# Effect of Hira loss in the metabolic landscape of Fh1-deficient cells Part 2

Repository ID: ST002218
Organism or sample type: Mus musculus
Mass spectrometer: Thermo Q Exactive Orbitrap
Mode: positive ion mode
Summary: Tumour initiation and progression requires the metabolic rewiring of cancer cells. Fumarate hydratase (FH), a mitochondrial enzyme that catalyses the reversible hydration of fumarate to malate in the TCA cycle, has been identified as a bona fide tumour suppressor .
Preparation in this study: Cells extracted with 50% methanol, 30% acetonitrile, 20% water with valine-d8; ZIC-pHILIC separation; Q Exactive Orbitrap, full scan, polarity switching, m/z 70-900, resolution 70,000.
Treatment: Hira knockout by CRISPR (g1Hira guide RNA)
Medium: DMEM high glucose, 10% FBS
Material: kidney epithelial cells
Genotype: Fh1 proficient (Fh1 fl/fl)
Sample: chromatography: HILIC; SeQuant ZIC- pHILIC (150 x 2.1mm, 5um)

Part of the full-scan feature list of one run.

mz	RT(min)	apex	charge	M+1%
212.128	22.45	1.3e5	-	-
212.012	22.45	1.0e5	-	-
288.149	22.47	4.2e5	1	23
88.076	22.53	7.0e5	-	-
88.076	22.68	6.9e5	-	-
98.984	22.70	7.8e5	-	-
212.125	22.74	1.4e5	-	-
98.984	22.79	7.1e5	-	-
88.076	22.79	6.6e5	-	-
242.284	22.79	1.0e5	-	-
358.216	22.85	1.5e5	-	-
98.984	22.91	6.9e5	-	-
88.076	22.96	7.3e5	-	-
327.381	23.02	9.2e4	-	-
212.091	23.08	5.7e5	-	-
326.378	23.10	3.5e5	-	-
214.253	23.15	1.4e5	-	-
88.076	23.19	6.7e5	1	5
212.128	23.23	9.3e4	-	-
98.984	23.36	7.0e5	-	-
333.334	23.53	1.1e5	-	-
228.268	23.57	1.0e6	1	19
212.126	23.59	1.1e5	-	-
98.984	23.61	7.0e5	-	-
88.076	23.61	6.7e5	-	-
332.331	23.64	4.1e5	-	-
128.953	23.70	9.5e5	-	-
212.091	23.74	5.9e5	-	-
304.300	23.76	4.9e5	1	29
212.081	23.76	1.2e5	-	-
128.953	23.87	9.3e5	-	-
139.050	23.87	9.9e4	-	-
79.021	23.95	7.8e5	-	-
98.984	23.98	6.5e5	-	-
88.076	23.98	6.0e5	1	7
88.076	24.04	6.8e5	-	-
212.081	24.08	1.1e5	-	-
212.091	24.25	5.5e5	-	-
88.076	24.29	7.2e5	-	-
98.984	24.29	7.1e5	-	-
79.021	24.31	7.5e5	-	-
212.081	24.31	9.7e4	-	-
212.128	24.40	1.1e5	-	-
88.076	24.55	6.8e5	-	-
79.021	24.59	6.9e5	-	-
98.984	24.84	6.4e5	-	-
88.076	24.91	5.8e5	-	-
